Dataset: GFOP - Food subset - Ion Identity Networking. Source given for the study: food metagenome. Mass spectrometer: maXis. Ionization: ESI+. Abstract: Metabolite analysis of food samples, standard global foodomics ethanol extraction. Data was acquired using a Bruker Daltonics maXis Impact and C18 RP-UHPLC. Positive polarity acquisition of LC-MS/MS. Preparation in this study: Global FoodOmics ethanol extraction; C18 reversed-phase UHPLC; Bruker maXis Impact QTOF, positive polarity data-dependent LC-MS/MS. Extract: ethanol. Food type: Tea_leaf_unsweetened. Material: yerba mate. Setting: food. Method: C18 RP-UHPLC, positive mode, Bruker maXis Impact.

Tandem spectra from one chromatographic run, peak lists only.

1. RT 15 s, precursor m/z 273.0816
85.029 : 10%;
119.019 : 12%;
131.019 : 13%;
143.019 : 59%;
155.019 : 33%;
161.030 : 100%;
162.030 : 12%;
163.028 : 10%;
173.030 : 64%;
185.029 : 20%;
203.040 : 26%;
221.049 : 18%;
239.063 : 20%;
263.061 : 40%

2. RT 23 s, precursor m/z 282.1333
93.071 : 6%;
103.052 : 9%;
121.064 : 100%;
122.068 : 12%;
152.057 : 12%;
264.125 : 5%;
266.140 : 12%;
282.133 : 16%

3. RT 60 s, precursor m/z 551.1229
117.033 : 4%;
135.043 : 7%;
145.029 : 7%;
163.039 : 100%;
164.042 : 11%;
195.087 : 13%;
237.005 : 2%;
255.016 : 4%;
273.028 : 5%;
393.050 : 5%;
411.062 : 10%;
429.070 : 17%;
430.076 : 2%

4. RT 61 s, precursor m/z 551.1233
117.034 : 2%;
135.044 : 9%;
145.028 : 9%;
163.039 : 100%;
164.043 : 13%;
195.087 : 18%;
237.006 : 3%;
273.031 : 4%;
365.056 : 2%;
393.049 : 6%;
411.059 : 9%;
412.065 : 2%;
429.071 : 18%;
430.073 : 4%

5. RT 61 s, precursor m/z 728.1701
163.039 : 100%;
164.042 : 9%;
185.020 : 6%;
197.040 : 3%;
215.053 : 13%;
355.102 : 10%;
356.105 : 3%;
359.075 : 4%;
377.085 : 100%;
378.087 : 12%

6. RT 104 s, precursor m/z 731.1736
167.022 : 5%;
377.014 : 5%;
377.084 : 18%;
539.114 : 5%;
557.125 : 5%;
558.131 : 4%;
622.031 : 15%;
644.008 : 8%;
685.180 : 5%;
686.174 : 5%;
713.169 : 13%;
714.171 : 5%;
731.181 : 100%

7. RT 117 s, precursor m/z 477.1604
145.030 : 4%;
163.039 : 100%;
164.041 : 11%;
179.036 : 11%;
180.034 : 7%;
307.083 : 5%

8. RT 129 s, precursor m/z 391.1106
135.045 : 2%;
138.065 : 11%;
145.027 : 4%;
161.009 : 3%;
163.039 : 22%;
189.007 : 3%;
195.088 : 100%;
196.090 : 11%;
207.016 : 2%;
231.017 : 3%;
237.007 : 2%;
255.021 : 3%;
273.028 : 6%;
287.066 : 6%

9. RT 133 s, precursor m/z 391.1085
117.034 : 2%;
135.045 : 5%;
138.066 : 12%;
143.000 : 3%;
161.010 : 3%;
163.039 : 18%;
164.041 : 3%;
195.088 : 100%;
196.091 : 9%;
231.015 : 2%;
237.005 : 3%;
255.017 : 3%;
273.029 : 7%;
287.067 : 7%

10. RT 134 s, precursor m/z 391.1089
135.044 : 8%;
138.067 : 16%;
143.001 : 6%;
145.029 : 5%;
161.013 : 5%;
163.039 : 23%;
195.088 : 100%;
196.092 : 7%;
237.008 : 5%;
255.017 : 5%;
269.051 : 4%;
273.028 : 9%;
287.067 : 5%;
389.181 : 6%

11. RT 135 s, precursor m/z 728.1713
163.039 : 28%;
164.043 : 3%;
215.055 : 2%;
355.103 : 6%;
374.076 : 3%;
377.085 : 100%;
378.088 : 11%

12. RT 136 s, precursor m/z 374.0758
117.032 : 4%;
124.991 : 2%;
135.045 : 13%;
145.028 : 12%;
163.039 : 100%;
164.044 : 9%;
215.053 : 5%;
249.026 : 2%;
255.019 : 3%;
267.040 : 3%;
273.028 : 6%;
359.075 : 4%

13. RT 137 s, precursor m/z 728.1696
163.039 : 30%;
164.042 : 4%;
215.051 : 3%;
355.102 : 6%;
359.073 : 3%;
374.076 : 3%;
377.084 : 100%;
378.087 : 14%;
379.091 : 2%

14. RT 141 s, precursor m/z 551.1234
117.033 : 4%;
135.044 : 5%;
145.030 : 5%;
163.039 : 100%;
164.042 : 9%;
195.087 : 66%;
196.091 : 6%;
333.029 : 3%;
375.032 : 3%;
393.049 : 5%;
411.056 : 6%;
429.069 : 14%;
430.074 : 4%;
447.084 : 3%

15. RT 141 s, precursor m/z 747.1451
163.041 : 17%;
177.055 : 9%;
199.038 : 8%;
215.050 : 11%;
377.085 : 55%;
378.087 : 12%;
391.102 : 100%;
392.101 : 22%;
393.049 : 7%;
393.108 : 8%;
411.063 : 18%;
429.075 : 27%;
729.145 : 8%;
747.139 : 29%

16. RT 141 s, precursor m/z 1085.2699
163.039 : 13%;
164.042 : 3%;
355.102 : 2%;
377.084 : 100%;
378.089 : 18%;
379.089 : 3%;
747.148 : 5%

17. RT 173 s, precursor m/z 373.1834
149.014 : 5%;
203.056 : 6%;
331.954 : 5%;
371.162 : 6%;
373.185 : 100%

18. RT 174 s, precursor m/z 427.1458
207.088 : 66%;
208.089 : 9%;
235.082 : 4%;
253.093 : 100%;
254.095 : 11%;
427.142 : 11%

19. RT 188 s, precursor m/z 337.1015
117.034 : 5%;
119.049 : 13%;
135.044 : 9%;
145.029 : 9%;
147.044 : 100%;
163.007 : 3%;
163.040 : 35%;
164.043 : 3%;
177.053 : 3%;
219.015 : 3%

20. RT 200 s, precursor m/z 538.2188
163.039 : 100%;
191.142 : 39%;
209.152 : 37%

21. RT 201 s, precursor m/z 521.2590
123.078 : 6%;
125.095 : 22%;
131.048 : 18%;
133.099 : 8%;
149.096 : 30%;
151.112 : 6%;
153.090 : 19%;
163.039 : 8%;
173.134 : 7%;
191.143 : 26%;
207.137 : 21%;
209.153 : 100%;
210.156 : 16%;
227.164 : 22%

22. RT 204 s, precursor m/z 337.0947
117.034 : 3%;
135.042 : 12%;
145.029 : 14%;
146.034 : 3%;
163.039 : 100%;
164.043 : 9%;
181.051 : 3%

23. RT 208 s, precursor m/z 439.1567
163.040 : 23%;
164.046 : 4%;
437.236 : 9%;
439.157 : 100%

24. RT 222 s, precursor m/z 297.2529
86.059 : 5%;
112.112 : 38%;
123.115 : 5%;
152.146 : 7%;
170.152 : 4%;
180.173 : 8%;
181.176 : 4%;
198.186 : 21%;
199.187 : 4%;
226.181 : 100%;
227.181 : 13%;
269.261 : 58%;
270.265 : 10%;
297.254 : 33%

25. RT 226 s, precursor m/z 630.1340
129.054 : 10%;
201.007 : 11%;
219.018 : 17%;
303.049 : 100%;
304.053 : 15%;
324.026 : 11%;
325.033 : 18%;
331.100 : 81%;
334.063 : 28%;
377.016 : 18%;
395.027 : 29%;
419.027 : 19%;
476.076 : 12%;
503.054 : 14%

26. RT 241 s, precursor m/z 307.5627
117.034 : 12%;
135.045 : 28%;
143.003 : 4%;
145.027 : 19%;
161.010 : 9%;
163.039 : 100%;
164.043 : 11%;
167.003 : 9%;
185.008 : 4%;
218.994 : 8%;
237.007 : 15%;
252.984 : 5%;
255.019 : 29%;
273.027 : 40%

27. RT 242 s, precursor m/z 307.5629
89.042 : 5%;
124.992 : 7%;
135.044 : 27%;
145.028 : 10%;
163.039 : 100%;
164.040 : 11%;
200.988 : 6%;
237.003 : 18%;
255.018 : 16%;
273.028 : 20%

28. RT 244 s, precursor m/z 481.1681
163.038 : 5%;
302.043 : 4%;
317.066 : 100%;
318.070 : 17%;
319.067 : 3%;
481.168 : 28%

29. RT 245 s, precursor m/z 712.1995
163.039 : 24%;
195.089 : 6%;
327.109 : 3%;
337.091 : 8%;
355.103 : 4%;
358.104 : 100%;
359.106 : 22%;
360.110 : 2%;
547.169 : 3%;
694.192 : 2%

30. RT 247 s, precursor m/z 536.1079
135.044 : 8%;
145.028 : 8%;
163.039 : 100%;
164.043 : 9%;
185.021 : 3%;
237.007 : 6%;
255.018 : 9%;
273.027 : 15%;
337.093 : 4%;
359.073 : 6%;
377.085 : 13%;
393.048 : 5%;
411.059 : 7%;
429.070 : 6%

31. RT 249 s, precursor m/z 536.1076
135.044 : 7%;
145.027 : 10%;
163.039 : 100%;
164.043 : 6%;
185.020 : 5%;
215.055 : 4%;
237.006 : 4%;
255.018 : 4%;
273.029 : 6%;
287.055 : 24%;
359.072 : 9%;
377.084 : 29%;
378.093 : 4%;
411.062 : 4%

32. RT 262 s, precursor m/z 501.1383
117.034 : 2%;
119.050 : 5%;
135.044 : 6%;
145.028 : 11%;
147.043 : 58%;
148.048 : 5%;
163.039 : 100%;
164.044 : 9%;
363.087 : 3%;
499.402 : 3%

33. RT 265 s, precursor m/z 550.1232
145.029 : 21%;
147.117 : 5%;
163.039 : 100%;
164.043 : 10%;
177.054 : 76%;
178.058 : 5%;
181.049 : 7%;
197.043 : 7%;
199.036 : 15%;
273.026 : 6%;
373.093 : 6%;
377.083 : 24%;
378.087 : 6%;
391.103 : 23%

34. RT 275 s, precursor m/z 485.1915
135.046 : 4%;
145.030 : 5%;
163.038 : 100%;
164.043 : 9%;
307.083 : 3%;
317.083 : 15%;
318.088 : 3%;
485.197 : 21%

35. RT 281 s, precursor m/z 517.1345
135.046 : 5%;
145.029 : 7%;
147.044 : 3%;
163.038 : 100%;
164.042 : 11%;
177.054 : 13%

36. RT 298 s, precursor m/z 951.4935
121.101 : 2%;
133.049 : 2%;
145.049 : 4%;
191.179 : 2%;
437.344 : 8%;
438.341 : 7%;
439.346 : 2%;
455.351 : 4%;
456.359 : 3%;
949.463 : 2%;
951.496 : 100%

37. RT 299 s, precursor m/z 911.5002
129.056 : 6%;
145.049 : 6%;
163.040 : 6%;
407.333 : 6%;
453.335 : 62%;
454.338 : 24%;
455.345 : 6%;
471.346 : 52%;
472.353 : 12%;
603.393 : 100%;
604.391 : 38%;
605.398 : 10%;
615.390 : 13%;
765.437 : 7%

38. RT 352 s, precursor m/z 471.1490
71.051 : 5%;
85.030 : 10%;
129.053 : 7%;
145.027 : 6%;
163.039 : 100%;
164.044 : 18%;
325.092 : 12%

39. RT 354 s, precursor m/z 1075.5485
163.039 : 100%;
164.042 : 8%;
181.053 : 12%;
191.180 : 7%;
247.171 : 5%;
307.083 : 12%;
325.090 : 50%;
326.096 : 11%;
439.357 : 8%

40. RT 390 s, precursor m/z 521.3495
104.107 : 21%;
184.072 : 100%;
185.076 : 10%;
258.112 : 5%;
287.110 : 5%;
501.321 : 5%;
518.326 : 19%;
519.329 : 9%

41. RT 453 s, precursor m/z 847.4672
184.073 : 9%;
227.123 : 3%;
228.126 : 2%;
245.138 : 5%;
313.278 : 3%;
314.274 : 3%;
315.280 : 2%;
484.389 : 1%;
591.223 : 8%;
845.503 : 26%;
847.468 : 100%

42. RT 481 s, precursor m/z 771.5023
95.084 : 4%;
184.073 : 6%;
313.269 : 6%;
365.285 : 6%;
501.352 : 4%;
517.402 : 7%;
591.440 : 6%;
592.434 : 4%;
607.448 : 5%;
609.454 : 100%;
610.454 : 30%;
611.462 : 11%;
771.503 : 20%

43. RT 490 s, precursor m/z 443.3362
441.357 : 23%;
443.336 : 100%

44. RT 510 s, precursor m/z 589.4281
411.365 : 27%;
558.013 : 10%;
586.064 : 5%;
587.546 : 10%;
589.428 : 100%

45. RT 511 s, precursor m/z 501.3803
499.391 : 26%;
501.376 : 100%

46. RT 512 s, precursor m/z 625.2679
393.971 : 3%;
455.987 : 2%;
475.993 : 3%;
477.989 : 4%;
540.006 : 12%;
541.008 : 2%;
558.016 : 5%;
622.029 : 100%;
623.032 : 24%

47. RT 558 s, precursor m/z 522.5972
522.597 : 100%

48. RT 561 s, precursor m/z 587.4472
558.016 : 11%;
587.450 : 100%

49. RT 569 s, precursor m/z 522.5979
520.579 : 4%;
522.597 : 100%

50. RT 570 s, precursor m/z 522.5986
203.061 : 3%;
520.585 : 6%;
522.599 : 100%

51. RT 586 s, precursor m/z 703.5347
384.323 : 2%;
703.534 : 100%

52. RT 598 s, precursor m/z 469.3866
466.537 : 4%;
469.386 : 100%

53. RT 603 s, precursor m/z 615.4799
540.002 : 4%;
615.481 : 100%

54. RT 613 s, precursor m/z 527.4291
190.898 : 5%;
191.902 : 5%;
524.604 : 11%;
527.426 : 100%

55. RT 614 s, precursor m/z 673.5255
673.522 : 100%

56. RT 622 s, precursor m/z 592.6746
592.676 : 100%

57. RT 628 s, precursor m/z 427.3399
118.971 : 4%;
427.339 : 100%

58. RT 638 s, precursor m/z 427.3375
425.289 : 5%;
427.340 : 100%

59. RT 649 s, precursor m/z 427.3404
425.287 : 4%;
427.340 : 100%

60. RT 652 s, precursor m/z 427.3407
427.264 : 4%;
427.340 : 100%
